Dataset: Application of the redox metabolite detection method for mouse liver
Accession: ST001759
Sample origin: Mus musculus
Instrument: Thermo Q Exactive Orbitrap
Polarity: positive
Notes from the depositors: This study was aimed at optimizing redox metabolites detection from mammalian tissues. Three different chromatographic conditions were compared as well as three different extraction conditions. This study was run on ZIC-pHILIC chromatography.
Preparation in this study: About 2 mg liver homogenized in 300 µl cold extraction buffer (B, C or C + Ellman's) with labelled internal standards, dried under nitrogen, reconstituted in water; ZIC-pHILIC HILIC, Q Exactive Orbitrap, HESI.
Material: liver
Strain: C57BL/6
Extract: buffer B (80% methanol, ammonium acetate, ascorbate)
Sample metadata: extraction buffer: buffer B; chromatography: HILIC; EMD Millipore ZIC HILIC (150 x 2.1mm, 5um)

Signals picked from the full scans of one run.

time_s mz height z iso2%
478 162.168 8.5e4 - -
478 649.048 4.8e4 - -
478 429.092 4.2e4 - -
478 555.004 3.2e4 - -
478 220.133 3.0e4 - -
478 277.179 2.6e4 - -
478 273.976 2.6e4 - -
478 82.014 2.5e4 - -
478 170.118 2.4e4 - -
478 168.138 2.4e4 - -
478 111.055 2.0e4 - -
480 320.170 6.8e4 - -
480 216.018 5.9e4 - -
480 213.064 5.3e4 - -
480 352.153 3.7e4 - -
480 270.217 3.6e4 - -
480 318.034 2.9e4 - -
480 88.022 2.5e4 - -
481 311.028 1.6e5 - -
481 295.051 8.3e4 - -
481 475.052 7.8e4 - -
481 303.049 6.1e4 - -
481 596.217 5.7e4 - -
481 580.322 4.2e4 - -
481 513.020 3.8e4 - -
481 392.096 3.2e4 - -
481 759.220 3.0e4 - -
483 491.029 1.4e5 - -
483 119.085 1.1e5 - -
483 263.000 7.5e4 - -
483 325.031 5.6e4 - -
483 443.001 5.2e4 - -
483 423.085 5.1e4 - -
483 166.053 4.8e4 - -
483 655.065 4.3e4 - -
483 122.027 3.8e4 - -
483 160.128 3.7e4 - -
483 143.107 3.2e4 - -
483 633.070 3.0e4 - -
483 112.076 2.5e4 - -
483 239.128 2.3e4 - -
484 497.046 1.6e5 - -
484 144.102 1.4e5 - -
484 183.162 1.1e5 - -
484 352.055 9.4e4 - -
484 184.073 6.9e4 - -
484 456.112 5.4e4 - -
484 469.047 4.4e4 - -
484 347.013 4.3e4 - -
484 232.154 4.2e4 - -
484 172.067 3.5e4 - -
484 207.005 3.4e4 - -
484 191.111 3.4e4 - -
484 333.300 3.4e4 - -
484 369.213 2.6e4 - -
484 200.040 2.6e4 - -
484 447.065 2.5e4 - -
484 84.044 2.4e4 - -
486 269.039 1.6e5 - -
486 317.033 1.4e5 - -
486 355.001 1.2e5 - -
486 302.087 9.1e4 - -
486 190.119 7.5e4 - -
486 298.094 5.6e4 - -
486 505.032 3.4e4 - -
486 173.021 3.4e4 - -
486 118.068 3.3e4 - -
486 314.146 3.1e4 - -
486 203.139 3.0e4 - -
486 211.169 2.7e4 - -
486 74.114 2.7e4 - -
486 300.956 2.3e4 - -
486 426.210 2.3e4 - -
486 274.110 2.2e4 - -
487 74.098 9.6e4 - -
487 162.998 8.7e4 - -
487 274.187 8.7e4 - -
487 203.103 4.5e4 - -
487 257.044 4.1e4 - -
487 342.131 3.9e4 - -
487 275.124 3.0e4 - -
487 185.154 2.7e4 - -
487 165.051 2.6e4 - -
487 169.086 2.5e4 - -
487 807.066 2.3e4 - -
487 230.175 2.2e4 - -
489 334.186 1.5e5 - -
489 221.110 8.5e4 - -
489 291.021 6.5e4 - -
489 127.050 4.4e4 - -
489 759.571 2.6e4 - -
489 445.120 2.6e4 - -
489 210.196 2.4e4 - -
489 221.074 2.4e4 - -
490 131.082 1.3e5 - -
490 98.984 5.5e4 - -
490 156.102 3.5e4 - -
490 477.397 3.1e4 - -
490 535.265 2.9e4 - -
490 155.154 2.9e4 - -
490 229.118 2.1e4 - -
492 180.159 2.7e4 - -
492 240.033 2.2e4 - -
493 164.067 6.7e4 - -
493 854.157 4.7e4 - -
493 256.010 4.0e4 - -
493 132.077 3.3e4 - -
493 361.009 3.3e4 - -
493 147.076 3.0e4 - -
493 354.992 2.8e4 - -
493 105.074 2.8e4 - -
493 188.129 2.7e4 - -
493 218.964 2.1e4 - -
495 202.990 8.5e4 - -
495 380.241 5.7e4 - -
495 537.355 3.7e4 - -
495 361.034 3.2e4 - -
495 238.180 2.4e4 - -
495 200.201 2.2e4 - -
496 618.058 8.1e4 - -
496 203.015 4.5e4 - -
496 396.163 4.3e4 - -
496 142.969 4.3e4 - -
496 277.089 4.1e4 - -
496 640.039 3.4e4 - -
496 752.514 3.3e4 - -
496 286.972 3.2e4 - -
496 236.966 2.5e4 - -
496 103.131 2.4e4 - -
496 127.112 2.2e4 - -
496 126.103 2.2e4 - -
496 212.164 2.1e4 - -
496 144.175 2.1e4 - -
496 117.066 1.9e4 - -
498 154.134 3.8e4 - -
498 183.102 2.9e4 - -
498 217.107 2.7e4 - -
498 220.133 2.2e4 - -
498 82.014 2.2e4 - -
498 180.044 2.0e4 - -
499 394.065 5.4e4 - -
499 416.047 4.4e4 - -
499 272.113 3.6e4 - -
499 117.139 3.3e4 - -
499 355.284 3.2e4 - -
499 162.929 2.9e4 - -
499 186.944 2.7e4 - -
499 464.144 2.4e4 - -
499 168.138 2.1e4 - -
501 87.044 1.2e5 - -
501 275.069 7.8e4 - -
501 344.088 5.7e4 - -
501 287.221 2.6e4 - -
501 170.118 2.5e4 - -
501 123.080 2.4e4 - -
501 136.950 2.2e4 - -
501 239.128 1.8e4 - -
502 144.927 1.6e5 - -
502 234.918 5.7e4 - -
502 141.051 4.9e4 - -
502 423.190 4.2e4 - -
502 577.413 4.1e4 - -
502 168.946 3.8e4 - -
502 118.082 3.2e4 - -
502 357.213 3.1e4 - -
502 436.304 3.0e4 - -
502 274.910 2.9e4 - -
502 621.439 2.9e4 - -
502 167.154 2.8e4 - -
502 142.086 2.7e4 - -
502 332.999 2.6e4 - -
502 312.362 2.5e4 - -
502 155.154 2.3e4 - -
502 96.957 2.3e4 - -
504 139.018 1.2e5 - -
504 178.107 5.9e4 - -
504 202.922 4.7e4 - -
504 249.037 3.6e4 - -
504 400.132 3.6e4 - -
504 141.139 2.8e4 - -
504 141.066 2.5e4 - -
504 226.097 2.5e4 - -
504 132.066 2.1e4 - -
504 277.237 2.0e4 - -
504 142.134 1.9e4 - -
505 90.055 1.3e5 - -
505 203.223 2.1e4 - -
505 173.119 2.0e4 - -
507 378.150 8.4e4 - -
507 202.960 3.8e4 - -
507 355.116 2.3e4 - -
507 406.985 2.1e4 - -
507 159.157 1.9e4 - -
508 148.097 3.9e4 - -
508 222.005 3.6e4 - -
508 220.971 3.5e4 - -
508 181.122 2.2e4 - -
508 125.037 2.1e4 - -
510 183.149 7.0e4 - -
510 406.132 6.6e4 - -
510 522.384 4.8e4 - -
510 165.001 4.0e4 - -
510 275.258 2.9e4 - -
510 471.105 2.7e4 - -
510 448.349 2.5e4 - -
511 180.978 8.2e4 - -
511 275.005 3.7e4 - -
511 225.034 2.6e4 - -
511 550.217 2.2e4 - -
511 200.201 1.9e4 - -
513 181.028 8.2e4 - -
513 241.129 5.8e4 - -
513 176.128 5.5e4 - -
513 164.029 4.3e4 - -
513 509.324 3.5e4 - -
513 157.134 2.6e4 - -
513 164.136 1.8e4 - -
514 521.381 1.4e5 - -
514 493.350 1.3e5 - -
514 263.011 9.4e4 - -
514 129.066 9.0e4 - -
514 174.087 6.2e4 - -
514 216.066 5.8e4 - -
514 345.003 4.8e4 - -
514 316.188 4.4e4 - -
514 208.191 4.3e4 - -
514 457.158 3.9e4 - -
514 274.092 3.4e4 - -
514 219.097 3.0e4 - -
514 141.999 2.8e4 - -
514 202.069 2.5e4 - -
514 292.102 2.5e4 - -
514 336.105 2.0e4 - -
514 221.138 2.0e4 - -
516 263.073 1.3e5 - -
516 236.073 6.8e4 - -
516 186.160 5.9e4 - -
516 203.041 4.3e4 - -
516 269.116 4.0e4 - -
516 286.139 3.6e4 - -
516 193.082 2.6e4 - -
517 459.070 1.3e5 - -
517 257.003 8.1e4 - -
517 549.413 7.1e4 - -
517 332.095 5.9e4 - -
517 193.095 5.5e4 - -
517 233.149 5.5e4 - -
517 310.113 5.3e4 - -
517 252.049 3.2e4 - -
517 147.169 2.9e4 - -
517 782.565 2.5e4 - -
519 431.070 1.1e5 - -
519 399.098 9.2e4 1 -
519 453.052 9.1e4 - -
519 221.063 7.2e4 - -
519 191.103 4.6e4 - -
519 407.096 4.5e4 - -
519 437.074 4.0e4 - -
519 339.131 3.8e4 - -
519 685.202 3.5e4 - -
519 247.129 2.4e4 - -
519 421.092 2.2e4 - -
520 125.076 1.5e5 - -
520 415.092 5.9e4 - -
520 429.078 4.9e4 - -
520 385.003 4.4e4 - -
520 408.368 2.1e4 - -
522 156.070 1.4e5 - -
522 338.182 7.9e4 - -
522 156.067 7.9e4 - -
522 156.025 5.2e4 - -
522 689.115 4.9e4 - -
522 323.021 4.8e4 - -
522 173.154 2.8e4 - -
522 297.003 2.3e4 - -
522 251.123 2.2e4 - -
523 74.060 1.5e5 - -
523 710.095 6.3e4 - -
523 334.098 5.7e4 - -
523 203.062 4.8e4 - -
523 557.246 4.6e4 - -
525 235.080 1.3e5 - -
525 281.029 7.2e4 - -
525 203.042 5.1e4 - -
525 413.266 4.6e4 - -
525 494.353 4.6e4 - -
525 124.024 4.5e4 - -
525 328.090 4.1e4 - -
525 99.055 3.5e4 - -
525 177.051 3.2e4 - -
525 252.144 2.7e4 - -
525 84.044 2.7e4 - -
525 251.054 2.6e4 - -
526 386.146 1.6e5 - -
526 156.082 1.4e5 - -
526 389.047 5.5e4 - -
526 156.129 5.3e4 - -
526 117.139 3.5e4 - -
526 333.569 3.5e4 - -
526 280.104 3.3e4 - -
526 499.205 3.3e4 - -
526 106.086 3.2e4 - -
526 217.107 3.0e4 - -
526 255.018 2.4e4 - -
528 302.070 1.7e5 - -
528 158.081 1.2e5 - -
528 290.075 1.0e5 - -
528 367.065 7.6e4 - -
528 156.085 7.3e4 - -
528 399.081 6.9e4 - -
528 200.040 6.5e4 - -
528 219.018 4.8e4 - -
528 184.045 4.7e4 - -
528 413.083 4.6e4 - -
528 143.019 4.6e4 - -
528 81.045 3.6e4 - -
528 279.038 3.5e4 - -
528 403.014 3.2e4 - -
528 127.075 2.8e4 - -
528 369.154 2.7e4 - -
529 165.051 1.2e5 - -
529 140.002 9.1e4 - -
529 253.023 7.8e4 - -
529 210.089 7.1e4 - -
529 179.056 6.5e4 - -
529 339.059 6.2e4 - -
529 790.102 5.7e4 - -
529 495.075 5.2e4 - -
529 209.033 5.2e4 - -
529 385.149 4.7e4 - -
529 169.122 3.4e4 - -
529 195.088 2.8e4 - -
531 136.048 1.4e5 - -
531 306.030 1.3e5 - -
531 366.128 1.2e5 - -
531 414.177 5.5e4 - -
532 111.075 1.2e5 - -
532 524.095 9.8e4 - -
532 323.000 5.5e4 - -
532 406.079 5.5e4 - -
532 221.018 5.5e4 - -
532 335.094 5.4e4 - -
532 153.091 5.1e4 - -
532 392.034 5.1e4 - -
532 494.078 4.9e4 - -
532 112.087 4.4e4 - -
532 142.035 3.2e4 - -
532 139.075 3.2e4 - -
534 407.075 1.6e5 - -
534 328.054 1.1e5 - -
534 401.214 9.7e4 - -
534 82.052 6.5e4 - -
534 164.091 5.5e4 - -
534 453.069 5.1e4 - -
534 138.066 4.2e4 - -
534 425.287 4.2e4 - -
534 332.005 3.1e4 - -
534 185.117 2.5e4 - -
535 132.071 1.3e5 - -
535 361.165 1.1e5 - -
535 164.085 1.0e5 - -
535 468.141 7.5e4 - -
535 231.068 5.7e4 - -
535 250.110 5.2e4 - -
535 225.196 3.3e4 - -
537 495.067 1.7e5 - -
537 349.117 1.3e5 - -
537 247.129 7.6e4 - -
537 203.102 7.3e4 - -
537 74.094 6.4e4 - -
537 295.000 4.8e4 - -
537 232.169 4.5e4 - -
537 226.159 4.3e4 - -
537 131.082 3.6e4 - -
537 114.055 3.3e4 - -
538 180.087 1.4e5 - -
538 469.046 1.2e5 - -
538 355.109 5.3e4 - -
538 149.059 4.4e4 - -
538 188.102 4.4e4 - -
538 177.091 4.0e4 - -
538 246.090 3.7e4 - -
540 473.084 1.3e5 - -
540 577.158 1.1e5 - -
540 465.098 8.6e4 - -
540 745.094 6.5e4 - -
540 94.062 5.9e4 - -
540 229.235 5.5e4 - -
540 145.049 5.4e4 - -
540 111.055 4.6e4 - -
540 364.117 4.4e4 - -
540 240.142 3.5e4 - -
540 91.769 2.4e4 - -
541 125.000 1.6e5 - -
541 215.070 1.3e5 - -
541 445.162 1.3e5 - -
541 127.032 1.2e5 - -
541 395.024 1.2e5 - -
541 231.093 1.2e5 - -
541 389.179 8.9e4 - -
